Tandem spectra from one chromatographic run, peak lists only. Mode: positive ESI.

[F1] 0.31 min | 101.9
strong (>30%): 90.3 81.4
medium (5-30%): 99.1

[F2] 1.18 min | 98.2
strong (>30%): 98.3 89.4
medium (5-30%): 88.8

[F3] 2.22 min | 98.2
strong (>30%): 98.2 89.4
medium (5-30%): 88.8

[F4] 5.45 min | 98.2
strong (>30%): 98.3 89.4
medium (5-30%): 88.8

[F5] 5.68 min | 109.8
strong (>30%): 98.4 89.3
medium (5-30%): 97.7

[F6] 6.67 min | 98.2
strong (>30%): 98.3 89.3

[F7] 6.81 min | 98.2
strong (>30%): 98.3 89.4
medium (5-30%): 88.8

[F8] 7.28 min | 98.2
strong (>30%): 98.4 89.3

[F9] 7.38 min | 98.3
strong (>30%): 98.4 89.3

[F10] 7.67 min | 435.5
strong (>30%): 417.4 336.3 226.2
medium (5-30%): 418.5 337.4 335.5 227.3 210.2 209.1

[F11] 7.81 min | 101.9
strong (>30%): 90.3 81.4
medium (5-30%): 99.2

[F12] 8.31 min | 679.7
strong (>30%): 662.6 661.6
medium (5-30%): 436.4 435.4 336.3
weak (<5%): 453.5 209.1

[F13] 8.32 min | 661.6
strong (>30%): 643.6 562.6 452.5 436.4 435.5 336.3 326.4
medium (5-30%): 644.7 563.6 561.6 544.6 535.6 534.7 453.4 337.3 309.4 210.1 209.1
weak (<5%): 437.6 327.4 226.3

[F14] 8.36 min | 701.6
strong (>30%): 701.6
medium (5-30%): 684.7 683.6
weak (<5%): 658.6 657.7 592.6 591.6 458.3 457.5

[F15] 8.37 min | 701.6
strong (>30%): 701.6
medium (5-30%): 684.6 683.6
weak (<5%): 658.7 657.7 591.6 457.4

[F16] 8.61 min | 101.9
strong (>30%): 90.3 81.4
medium (5-30%): 99.1

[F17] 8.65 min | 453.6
strong (>30%): 444.6
medium (5-30%): 445.5 390.1 340.4 337.3 210.1
weak (<5%): 381.0

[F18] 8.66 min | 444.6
strong (>30%): 435.6 395.0
medium (5-30%): 436.5 381.2 337.3 336.3 331.9 331.2 227.2 226.2 210.1 209.1

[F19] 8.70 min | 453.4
strong (>30%): 444.6
medium (5-30%): 445.6 435.5 390.1 340.2 337.3 210.1
weak (<5%): 381.1

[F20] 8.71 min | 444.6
strong (>30%): 435.6 395.0
medium (5-30%): 436.6 381.6 380.9 337.3 336.3 331.5 326.4 268.1 226.2 210.1 209.3

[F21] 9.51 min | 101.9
strong (>30%): 90.3 81.3
medium (5-30%): 99.1

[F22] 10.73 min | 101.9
strong (>30%): 90.3 81.4
medium (5-30%): 99.0

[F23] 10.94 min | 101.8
strong (>30%): 90.3 81.4
medium (5-30%): 99.1

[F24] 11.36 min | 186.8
strong (>30%): 145.7 142.8 124.8 114.8
medium (5-30%): 163.9 135.9 96.8
weak (<5%): 140.9

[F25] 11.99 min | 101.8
strong (>30%): 90.3 81.4
medium (5-30%): 99.2

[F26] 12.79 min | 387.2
strong (>30%): 281.2 265.2 263.1
medium (5-30%): 369.1 245.0 233.1 203.1 144.9 126.9 118.9
weak (<5%): 136.9

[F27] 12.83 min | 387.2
strong (>30%): 281.2 263.2
medium (5-30%): 369.3 265.1 245.0 233.1 144.9 127.0 118.9
weak (<5%): 136.9

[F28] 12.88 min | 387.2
strong (>30%): 369.3 281.2 263.0 126.9
medium (5-30%): 265.1 245.1 233.1 172.9 145.0 137.0 118.9

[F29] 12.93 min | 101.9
strong (>30%): 90.3 81.3
medium (5-30%): 99.2

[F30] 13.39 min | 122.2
strong (>30%): 101.9
medium (5-30%): 110.7 109.9 80.8 78.8
weak (<5%): 104.9

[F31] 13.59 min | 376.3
strong (>30%): 302.2 293.2
medium (5-30%): 358.4 292.3 275.3 209.1

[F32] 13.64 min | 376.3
strong (>30%): 302.2 293.3
medium (5-30%): 358.3 292.3 275.2 209.0

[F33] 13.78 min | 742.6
strong (>30%): 675.5 657.6
medium (5-30%): 639.6 461.4 449.4

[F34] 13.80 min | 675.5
strong (>30%): 657.5
medium (5-30%): 639.6 621.5 461.5 449.3 405.4
weak (<5%): 515.5 265.2

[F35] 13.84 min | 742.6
strong (>30%): 675.5 657.5
medium (5-30%): 639.6 461.4 449.4

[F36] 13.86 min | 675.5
strong (>30%): 657.6
medium (5-30%): 639.6 621.6 515.5 461.3 449.3
weak (<5%): 405.4 265.3

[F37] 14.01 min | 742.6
strong (>30%): 675.5 657.5
medium (5-30%): 639.5 461.4 449.3

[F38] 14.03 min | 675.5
strong (>30%): 657.5 639.6
medium (5-30%): 621.6 515.4 461.5 449.4
weak (<5%): 405.4

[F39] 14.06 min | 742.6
strong (>30%): 675.5 657.5
medium (5-30%): 639.6 461.5 449.4

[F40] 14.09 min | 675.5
strong (>30%): 657.5 639.5
medium (5-30%): 621.6 515.5 461.5 449.3
weak (<5%): 603.6

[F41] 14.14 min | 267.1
strong (>30%): 249.2 118.9
medium (5-30%): 137.0 131.0 112.9

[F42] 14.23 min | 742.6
strong (>30%): 675.5 657.5
medium (5-30%): 639.5 461.3 449.4

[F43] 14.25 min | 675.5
strong (>30%): 657.5 639.6
medium (5-30%): 621.6 515.5 461.5 449.4 405.4
weak (<5%): 265.2

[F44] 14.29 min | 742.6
strong (>30%): 675.5 657.5
medium (5-30%): 639.6 461.5 449.4

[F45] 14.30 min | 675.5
strong (>30%): 657.5 639.6
medium (5-30%): 621.6 515.5 461.4 449.4
weak (<5%): 405.4 265.3

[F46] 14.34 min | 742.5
strong (>30%): 675.6 657.5
medium (5-30%): 639.5 461.5 449.4

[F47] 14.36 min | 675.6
strong (>30%): 657.5 639.5
medium (5-30%): 621.5 515.5 461.4 449.5 265.1
weak (<5%): 603.6

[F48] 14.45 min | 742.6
strong (>30%): 675.5 657.5
medium (5-30%): 639.5 449.4
weak (<5%): 461.3

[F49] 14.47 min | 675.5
strong (>30%): 657.6
medium (5-30%): 639.5 621.6 515.5 461.4 449.4 265.2
weak (<5%): 405.4

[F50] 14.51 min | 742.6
strong (>30%): 675.5 657.5
medium (5-30%): 639.6 461.4 449.3

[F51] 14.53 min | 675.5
strong (>30%): 657.6 639.5
medium (5-30%): 621.6 515.4 461.3 449.4 405.3 265.3

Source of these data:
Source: Celastrus orbiculatus
MS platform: Thermo LTQ
Study: 20200424 Celastrace orbiculatus CBNU
